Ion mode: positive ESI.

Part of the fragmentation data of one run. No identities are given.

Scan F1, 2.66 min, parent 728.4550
- over 33%: 84.0485	102.0597	115.0929	226.1288	268.2800
- 8 to 33%: 70.0698	86.0993	136.0809	198.1311	227.1289	227.1820	294.1937	339.2072	370.3067

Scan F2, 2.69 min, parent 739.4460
- over 33%: 70.0676	84.0491	86.1020	102.0605	115.0906	120.0856	226.1264	545.3554
- 8 to 33%: 121.0915	136.0815	373.1929	421.2692	432.2650	460.2557

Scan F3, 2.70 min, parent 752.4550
- over 33%: 115.0904	136.0812	198.1330	226.1274	249.1666	673.4747
- 8 to 33%: 137.0802	169.1407	231.1049	247.1125	361.1938	389.1940	620.3285	621.3304

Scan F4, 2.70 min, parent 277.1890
- over 33%: 133.9160	149.9124	150.9181	179.1125	235.1795
- 8 to 33%: 91.0587	119.0906	123.0482	131.0912	132.9094	151.9244	167.9234	198.9318	236.1796

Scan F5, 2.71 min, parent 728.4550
- over 33%: 70.0691	84.0480	86.1005	102.0592	115.0912	226.1273
- 8 to 33%: 101.0736	197.1386	203.1080	231.1075	249.1671	268.2785	570.3597	702.4177

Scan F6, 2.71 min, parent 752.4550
- over 33%: 70.0704	102.0593	115.0916	136.0802	226.1245	247.1174	249.1660
- 8 to 33%: 84.0492	86.0990	101.0739	169.1379	198.1326	389.1952	620.3279

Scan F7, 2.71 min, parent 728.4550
- over 33%: 70.0685	86.1030	102.0607	115.0917	116.0961	198.1302	226.1272	231.1017	268.2714	339.2164
- 8 to 33%: 84.0490	619.3727	653.3513	675.4636

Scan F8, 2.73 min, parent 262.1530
- over 33%: 246.1208	247.1261
- 8 to 33%: 186.0981	187.1054	203.1368	232.1059	262.1522
- up to 8%: 145.0707	146.0670	146.1030	188.1123	202.1290	206.0891	248.1310

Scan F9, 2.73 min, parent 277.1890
- over 33%: 179.1134	235.1783
- 8 to 33%: 91.0578	132.9083	133.9164	149.9125	150.9183	163.0794	167.9201	180.1182	217.1676	219.1465	236.1835
- up to 8%: 131.0921

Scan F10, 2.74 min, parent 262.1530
- over 33%: 246.1207
- 8 to 33%: 186.0978	187.1056	203.1387	232.1046	247.1271	262.1537
- up to 8%: 145.0693	145.0928	146.1023	173.0890	188.1129	206.0885	248.1332

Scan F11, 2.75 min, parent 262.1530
- over 33%: 246.1211	247.1270
- 8 to 33%: 186.0974	187.1057	203.1372	232.1052	262.1534
- up to 8%: 145.0700	146.1004	173.0900	188.1110	205.0815	206.0873	248.1307

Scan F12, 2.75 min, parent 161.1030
- over 33%: 77.0424	91.0590	103.0586	105.0740	115.0595	121.0700	128.0663	131.0545	145.0697	146.0783
- 8 to 33%: 116.0672	117.0743	127.0599	132.0576

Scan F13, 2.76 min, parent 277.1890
- over 33%: 179.1135	235.1776
- 8 to 33%: 123.0499	131.0916	132.9096	133.9147	149.9142	163.0822	180.1165	219.1458	236.1824
- up to 8%: 91.0591	105.0737	150.9184

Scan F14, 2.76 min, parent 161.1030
- over 33%: 77.0434	91.0583	103.0587	105.0735	115.0589	121.0692	127.0592	128.0663	131.0546	145.0699	146.0781
- 8 to 33%: 116.0649	117.0746	161.1024

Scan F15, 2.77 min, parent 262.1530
- over 33%: 246.1212
- 8 to 33%: 186.0973	187.1055	203.1375	232.1046	247.1273	262.1526
- up to 8%: 145.0716	146.1020	147.0766	188.1116	202.1303	206.0903	248.1315

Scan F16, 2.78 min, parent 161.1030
- over 33%: 77.0427	91.0582	103.0597	105.0740	115.0596	121.0699	127.0590	128.0669	131.0545	145.0701	146.0788
- 8 to 33%: 79.0581	116.0651	117.0745

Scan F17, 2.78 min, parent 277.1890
- over 33%: 179.1133	235.1785
- 8 to 33%: 91.0573	123.0506	131.0876	132.9095	133.9166	149.9131	150.9201	163.0816	167.9248	217.1688	236.1836
- up to 8%: 151.9225

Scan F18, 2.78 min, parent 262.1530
- over 33%: 246.1209
- 8 to 33%: 186.0991	187.1046	203.1366	232.1056	247.1267	262.1527
- up to 8%: 144.0872	145.0932	146.0704	173.0888	188.1160	205.0824	206.0892

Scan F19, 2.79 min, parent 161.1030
- over 33%: 77.0426	103.0583	105.0740	115.0599	127.0607	128.0667	131.0527	145.0708	146.0786
- 8 to 33%: 79.0565	91.0580	93.0759	117.0748	121.0705

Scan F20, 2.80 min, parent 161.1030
- over 33%: 91.0588	103.0572	115.0583	121.0680	127.0599	131.0551	145.0719	146.0765
- 8 to 33%: 77.0419	105.0750	117.0744	128.0702	129.0732	132.0576

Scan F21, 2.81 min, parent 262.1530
- over 33%: 246.1190
- 8 to 33%: 91.0598	146.1028	173.0896	186.0977	187.1082	188.1108	203.1378	232.1031	247.1277	262.1535
- up to 8%: 147.0787	202.1314	248.1334

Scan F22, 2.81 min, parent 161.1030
- over 33%: 91.0574	103.0588	105.0749	115.0587	117.0740	121.0717	128.0657	131.0544	132.0569	145.0713	146.0792
- 8 to 33%: 77.0416	127.0549	147.0777

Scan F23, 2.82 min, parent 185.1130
- over 33%: 91.0573	103.0578	104.0550	115.0582	116.0552	117.0627	142.0713	143.0794	144.0828	169.0839	185.1135
- 8 to 33%: 89.0417	102.0519	170.0883

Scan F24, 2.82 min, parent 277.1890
- over 33%: 132.9097	133.9161	149.9109	150.9207
- 8 to 33%: 135.9165	151.9176	167.9261	168.9315	179.1127	235.1762
- up to 8%: 117.0739	123.0449	151.9338	161.1047

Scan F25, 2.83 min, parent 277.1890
- over 33%: 132.9084	133.9166	149.9112	167.9242
- 8 to 33%: 134.9112	150.9194	151.9283	168.9290	179.1145	235.1758
- up to 8%: 151.9178	163.0820	198.9388	201.0531

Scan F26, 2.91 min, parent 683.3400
- over 33%: 683.3378
- 8 to 33%: 120.0846	139.1276
- up to 8%: 123.0973	131.0899	166.0941	195.0306	250.1223	274.1239	353.2997	476.2842	505.2214	608.2950	609.2958

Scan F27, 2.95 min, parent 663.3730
- over 33%: 663.3737
- 8 to 33%: 135.0859
- up to 8%: 121.1041	136.0872	209.1220	210.1279	347.1095	364.1615	365.1299	421.1574	436.2047	481.9504	486.3142	501.3280

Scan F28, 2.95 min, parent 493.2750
- over 33%: 107.0553	135.0882
- 8 to 33%: 136.0914
- up to 8%: 91.0575	95.0578	100.0539	108.0579	119.0524	137.1122	185.1408	239.0934	286.1431	326.1789	326.7729

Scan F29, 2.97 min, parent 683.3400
- over 33%: 683.3356
- 8 to 33%: 120.0837	124.1056	139.1308	166.0946
- up to 8%: 121.0877	123.1002	137.1151	139.1151	140.1290	199.1540	283.0476	344.0532	420.2459

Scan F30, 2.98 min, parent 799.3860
- over 33%: 799.3876
- up to 8%: 122.0995	239.0812	239.1768	308.1404	444.4948	447.3339	534.4612	595.8915	608.2663	709.3038	710.3420	733.4147	740.3655

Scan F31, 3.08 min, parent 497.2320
- over 33%: 115.0909	121.1007	135.0835	139.1270	185.1098	241.0379	259.9788	368.1793	459.1451
- 8 to 33%: 114.0965	126.0582	139.1141	306.1325	344.8093

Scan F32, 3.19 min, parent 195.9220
- over 33%: 138.9578
- 8 to 33%: 70.9603	72.9409	108.0558	122.0142	140.0648	158.1002
- up to 8%: 71.9366	120.9399	134.0061	139.9567	156.9677	167.0893	168.0957

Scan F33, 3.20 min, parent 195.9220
- over 33%: 72.9894	91.0511	120.9439	138.9575
- 8 to 33%: 65.0423	72.9386	74.0991	78.9874	95.0697	115.9699	120.9582	138.9751	141.0779	152.0667

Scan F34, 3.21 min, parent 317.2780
- over 33%: 81.0737	95.0880	109.1051
- 8 to 33%: 65.0405	67.0565	69.0734	79.0588	83.0866	83.0941	85.1069	121.0633	153.0686	161.0843	223.0271

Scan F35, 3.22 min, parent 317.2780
- over 33%: 69.0740	81.0758	95.0901
- 8 to 33%: 67.0587	79.0593	83.0839	83.0907	85.1055	91.0590	106.0916	109.1083	123.1261
- up to 8%: 57.0723	212.8950

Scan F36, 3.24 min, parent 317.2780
- over 33%: 81.0750	95.0905
- 8 to 33%: 79.0577	83.0891	85.1066	93.0737	97.1003	109.1061	162.0785	192.8781	193.1041
- up to 8%: 69.0731	94.9584	198.0780

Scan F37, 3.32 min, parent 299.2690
- over 33%: 158.1039	192.9523	207.0006
- 8 to 33%: 124.1036	131.0866	151.9087	154.0009	163.1311	168.0683	186.2228	191.0762	203.1254	212.9250	218.9426

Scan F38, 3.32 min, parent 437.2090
- over 33%: 299.2681	437.2049
- 8 to 33%: 95.0895	268.2719
- up to 8%: 81.0732	83.0908	85.1051	97.1049	98.9921	109.1076	123.1166	155.0185	243.2392	303.1261

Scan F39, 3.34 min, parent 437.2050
- over 33%: 437.2045
- 8 to 33%: 299.2664
- up to 8%: 137.1379	268.2709	303.1310

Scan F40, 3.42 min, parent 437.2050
- over 33%: 437.2063
- 8 to 33%: 299.2694
- up to 8%: 81.0776	83.0858	95.0930	97.1080	98.9892	109.1022	124.0207	128.9883	148.1292	230.9390	268.2708	303.1304

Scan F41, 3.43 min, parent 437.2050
- over 33%: 437.2077
- 8 to 33%: 268.2675	299.2655
- up to 8%: 105.0570	177.1456	179.1173	191.0950	191.1225	211.1311	257.1241	276.2005	303.1377	376.1122	407.1951

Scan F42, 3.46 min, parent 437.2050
- over 33%: 437.2065
- 8 to 33%: 102.0599	217.1490	268.2719	299.2753
- up to 8%: 91.0614	95.0967	98.9854	105.0770	153.1117	171.1037	183.1542	195.0957	287.0258

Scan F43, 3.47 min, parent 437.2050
- over 33%: 299.2701	437.2059
- 8 to 33%: 123.1157	151.1241	231.0707	266.2624	303.1206	365.2512
- up to 8%: 98.9895	139.1293	198.1252	276.2323	292.9721	310.1742

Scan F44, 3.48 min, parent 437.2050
- over 33%: 437.2069
- 8 to 33%: 299.2709	303.1185
- up to 8%: 108.0502	145.0843	161.0187	178.9904	219.0593	267.8921	270.9818	333.1369	334.8493	342.9780	387.8354

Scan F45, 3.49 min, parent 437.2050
- over 33%: 299.2697	437.2075
- 8 to 33%: 85.1038	91.0584	98.0701	166.1318	179.0964	294.3144
- up to 8%: 111.0847	111.1229	121.0688	169.9784	317.2846	329.1757

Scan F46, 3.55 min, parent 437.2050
- over 33%: 437.2056
- 8 to 33%: 288.3058	339.3275	385.3150
- up to 8%: 133.0658	166.1219	166.1334	199.0234	220.1422	265.0282	297.9663	299.2582	301.1335	361.0709

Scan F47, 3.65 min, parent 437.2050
- over 33%: 437.2114
- 8 to 33%: 70.0689	111.0907	120.0809	299.2633	303.1295
- up to 8%: 98.9882	122.0974	195.0610	209.1052	224.0894	236.0902	276.1618	320.8906

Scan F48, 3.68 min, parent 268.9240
- over 33%: 91.0592
- 8 to 33%: 92.0616	142.9610	154.0732	169.0919
- up to 8%: 81.0724	86.1015	110.0752	124.0912	149.0727	175.0914	195.1281	240.1112	252.0985

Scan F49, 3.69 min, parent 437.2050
- over 33%: 437.2009
- 8 to 33%: 132.0897	159.0604	303.1168
- up to 8%: 131.0757	157.1087	159.0938	202.1625	256.2754	257.1772	284.1118	304.1495	314.8398	429.2200

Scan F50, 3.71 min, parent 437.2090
- over 33%: 129.1051	137.1185	147.0652	163.1355	184.1332	200.0689	229.1656	266.0735	271.2418	299.2792	303.1331	335.3270	349.0625	389.9412

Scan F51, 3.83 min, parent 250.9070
- over 33%: 132.9068	149.9128	150.9237	167.9228
- 8 to 33%: 74.0283	98.0664	104.0551	132.9164	133.9045	151.9094	168.9272
- up to 8%: 165.0697	190.9344	192.1056

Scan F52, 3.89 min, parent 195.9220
- over 33%: 138.9556
- 8 to 33%: 117.0739	156.9651
- up to 8%: 89.9494	121.9404	147.0644	154.0821	182.1039	183.0936

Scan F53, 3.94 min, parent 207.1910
- over 33%: 135.0982	136.1051	137.1112
- 8 to 33%: 78.9886	94.0710	149.1129	150.1142	207.1886
- up to 8%: 84.9635	96.9633	104.9614	120.9559	122.0914	147.1043

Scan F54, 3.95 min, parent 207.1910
- over 33%: 135.0965	136.1041
- 8 to 33%: 94.0699	121.0829	122.0889	137.1133	149.1136	207.1931
- up to 8%: 72.0477	78.9897	84.9636	110.0902	122.9608	150.1171

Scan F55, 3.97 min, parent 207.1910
- over 33%: 135.0976	136.1043
- 8 to 33%: 78.9851	84.9632	94.0675	121.0831	137.1115	207.1943
- up to 8%: 78.9919	102.0380	108.0496	108.0849	122.9530	179.0942

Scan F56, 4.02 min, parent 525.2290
- over 33%: 236.2452	286.2602
- 8 to 33%: 93.0734	237.2467	287.2660	466.2061
- up to 8%: 71.0698	117.0615	138.1316	173.1023	191.0893	407.7836	425.8120	465.2096

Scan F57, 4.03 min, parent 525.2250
- over 33%: 236.2457
- 8 to 33%: 286.2613	525.2194
- up to 8%: 117.0581	173.1016	173.1125	237.2484	287.2667	381.0406	383.3207	409.1646	425.7984	465.1921	466.2073

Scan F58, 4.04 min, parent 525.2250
- over 33%: 236.2436
- 8 to 33%: 237.2434	286.2652	287.2680	385.8193	445.8186	465.2058	465.3144
- up to 8%: 110.1015	117.0603	154.0900	173.1012	368.2566	425.8218

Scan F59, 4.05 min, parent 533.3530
- over 33%: 137.1122	155.1256	235.0928
- 8 to 33%: 111.0945	217.0791
- up to 8%: 125.0006	138.1225	156.1279	185.1015	216.0594	218.0812	299.2695	353.6999	405.2360

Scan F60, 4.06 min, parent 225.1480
- over 33%: 115.0593	128.0669	141.0761	209.1091	225.1499
- 8 to 33%: 98.9704	129.0717	147.0983	148.1060	167.0770	168.0777	195.0982	210.1278	223.1300

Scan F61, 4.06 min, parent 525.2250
- over 33%: 236.2474	465.1964
- 8 to 33%: 108.0844	117.0559	131.0878	173.1064	174.1043	183.9955	191.1071	237.2457	267.2454	286.2654	407.7885
- up to 8%: 408.7873

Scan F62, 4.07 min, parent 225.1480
- over 33%: 115.0593	127.0520	128.0692	141.0733	147.0991	210.1223	225.1500
- 8 to 33%: 117.0752	129.0732	145.0775	154.0694	169.0942	195.0999	209.1165

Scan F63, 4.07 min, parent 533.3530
- over 33%: 137.1132	155.1242	235.0928
- 8 to 33%: 111.0973	217.0799	236.0978
- up to 8%: 137.1629	138.1180	156.1284	173.1418	299.2617	302.1607	456.7971	475.8225

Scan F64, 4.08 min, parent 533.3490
- over 33%: 137.1126	155.1248	235.0922
- 8 to 33%: 111.0956	116.0788	138.1155	217.0816	236.0945	299.2604
- up to 8%: 70.0696	123.1209	156.1260	476.8116	515.3476

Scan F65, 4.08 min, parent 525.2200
- over 33%: 236.2446
- 8 to 33%: 117.0571	173.0994	237.2508	286.2627	465.2068
- up to 8%: 116.0799	134.1005	140.1140	253.0860	268.1552	371.8076	404.1105	445.3119

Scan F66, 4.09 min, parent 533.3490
- over 33%: 137.1116	155.1228	235.0918
- 8 to 33%: 111.0950	138.1120	156.1259	217.0851	236.0993	474.8268
- up to 8%: 94.0739	176.0576	291.1092	299.2660	474.8521

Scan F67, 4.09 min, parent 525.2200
- over 33%: 236.2430	237.2412
- 8 to 33%: 117.0546	173.1021	260.0971	286.2527	341.9301	429.3204
- up to 8%: 197.1420	248.8513	288.2934	388.8117	407.7924	484.7648

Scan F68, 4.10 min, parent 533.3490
- over 33%: 137.1130	155.1251	235.0921
- 8 to 33%: 111.0959	217.0812	236.0973	515.3431
- up to 8%: 85.1075	157.1261	222.1461	307.0380	309.1345	474.8073	475.8002

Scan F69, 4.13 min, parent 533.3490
- over 33%: 137.1124	155.1244	235.0914
- 8 to 33%: 111.0945	138.1145	156.1273	217.0839	230.1253	236.0981
- up to 8%: 209.1465	214.9780	237.0187	299.2716	474.8138

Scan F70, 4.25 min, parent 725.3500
- over 33%: 725.3508
- up to 8%: 149.1153	280.1119	650.2766	712.4541	720.9000

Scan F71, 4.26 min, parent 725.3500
- over 33%: 725.3469
- up to 8%: 105.0752	167.0845	337.1211	355.1664	501.5319	516.2304	522.0532	557.6431	635.3122	636.2952	641.4298	650.3073

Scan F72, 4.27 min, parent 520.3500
- over 33%: 137.0749	520.3533
- 8 to 33%: 290.1152	308.1322	406.2686
- up to 8%: 124.0390	125.0188	202.1470	248.1148	266.1243	378.2764	407.8011	425.8188	459.1260

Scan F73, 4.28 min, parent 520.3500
- over 33%: 137.0738	520.3536
- 8 to 33%: 308.1314	406.2673
- up to 8%: 108.0492	125.0322	138.0755	147.0604	173.1008	266.1157	290.1086	291.1175	378.2925	502.3512

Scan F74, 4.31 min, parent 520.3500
- over 33%: 137.0737	520.3481
- 8 to 33%: 308.1262	406.2636
- up to 8%: 130.0480	152.0331	179.0848	194.0495	267.1127	290.1223	378.2650	407.2742	420.7498	502.3410

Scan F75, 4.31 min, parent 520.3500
- over 33%: 137.0731	520.3521
- 8 to 33%: 308.1281
- up to 8%: 138.0743	147.1247	194.0488	221.0963	261.0610	266.1254	290.1121	290.1346	351.9576	388.2539	414.8508

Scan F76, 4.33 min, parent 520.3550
- over 33%: 520.3528
- 8 to 33%: 105.0371	137.0725	290.1170
- up to 8%: 69.0762	77.0431	119.0902	133.0854	152.0306	194.0491	248.1044	308.1257	378.2777	422.2824

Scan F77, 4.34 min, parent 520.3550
- over 33%: 137.0748	520.3477
- 8 to 33%: 77.0642	290.1210	502.3688
- up to 8%: 105.0379	117.0766	259.1339	266.1213	273.1737	352.3314	378.2907	395.2455	485.3644

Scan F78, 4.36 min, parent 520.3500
- over 33%: 137.0736	520.3560
- 8 to 33%: 77.0392	105.0374	248.1040	308.1333	406.2661
- up to 8%: 135.0856	139.0143	309.1325	378.2813	379.2703	423.3027	425.7475

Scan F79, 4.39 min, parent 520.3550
- over 33%: 137.0742	520.3538
- 8 to 33%: 308.1298	340.7712	378.2764	388.7493
- up to 8%: 117.0609	179.0688	202.1198	290.1393	344.7883	406.2659	425.8043	481.2497

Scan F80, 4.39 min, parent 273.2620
- over 33%: 230.2584
- 8 to 33%: 71.0902	212.2470	231.2594
- up to 8%: 57.0733	62.0642	131.9213	132.9109	133.9047	134.8967	147.9218	198.9382	255.2579	256.2480

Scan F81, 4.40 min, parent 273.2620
- over 33%: 212.2448	230.2579
- 8 to 33%: 130.9088	231.2579
- up to 8%: 62.0668	71.0864	73.0982	87.0685	116.0633	132.9064	169.9254	212.0662	213.2528	223.1212

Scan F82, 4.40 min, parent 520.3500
- over 33%: 137.0768	520.3523
- 8 to 33%: 123.0975	135.0844	308.1308	378.2873	407.7824
- up to 8%: 103.0619	131.0957	137.1111	155.0764	424.8201	448.8300	451.1950

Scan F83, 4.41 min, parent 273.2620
- over 33%: 230.2560
- 8 to 33%: 71.0894	212.2471	231.2612	255.2517
- up to 8%: 58.0767	87.0578	130.9163	132.9097	148.9267	150.9207	173.0931	213.2512	256.2560

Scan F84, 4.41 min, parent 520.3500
- over 33%: 520.3475
- 8 to 33%: 135.0931	137.0722	308.1515	406.2727	460.8094
- up to 8%: 72.0905	153.0709	208.1387	243.0528	252.1956	308.1218	333.2285	478.8171

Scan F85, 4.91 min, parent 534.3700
- over 33%: 534.3643
- 8 to 33%: 137.0742	290.1157	308.1341	420.2922
- up to 8%: 138.0801	151.0581	155.1200	186.0846	211.0705	309.1388	456.8153	474.8317	476.8236

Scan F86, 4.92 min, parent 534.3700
- over 33%: 137.0736	534.3716
- 8 to 33%: 136.0738	152.1118	290.1156	308.1259	474.8348
- up to 8%: 137.0135	232.0918	291.1287	319.1081	331.8739	349.2243	462.7569

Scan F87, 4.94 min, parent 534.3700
- over 33%: 137.0763	147.0687	308.1230	334.8112	474.8044	475.8048	490.4012
- 8 to 33%: 93.0778	138.0822	141.0755	142.0844	152.1189	474.8417	476.8359

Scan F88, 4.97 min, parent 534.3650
- over 33%: 137.0739	534.3654
- 8 to 33%: 248.1144	308.1362	420.2953
- up to 8%: 144.0898	266.1368	290.1277	301.0963	309.1365	392.2902	456.8062	471.7226	474.8120

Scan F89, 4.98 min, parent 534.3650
- over 33%: 137.0743	534.3662
- 8 to 33%: 290.1234	392.2894	474.8156
- up to 8%: 123.1242	137.1210	152.0397	218.0984	266.1238	308.1425	476.8344	516.3571	524.0994

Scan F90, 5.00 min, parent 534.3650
- over 33%: 534.3702
- 8 to 33%: 137.0751	308.1368	420.2900
- up to 8%: 152.0345	271.8103	290.1182	309.1353	365.1526	392.2896	421.2925	456.7990	474.8246	516.3618

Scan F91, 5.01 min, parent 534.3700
- over 33%: 534.3654
- 8 to 33%: 137.0740	308.1335
- up to 8%: 138.0722	198.0621	309.1299	331.2199	374.7134	384.2197	392.2859	420.2995	448.7726	456.7982	476.8245
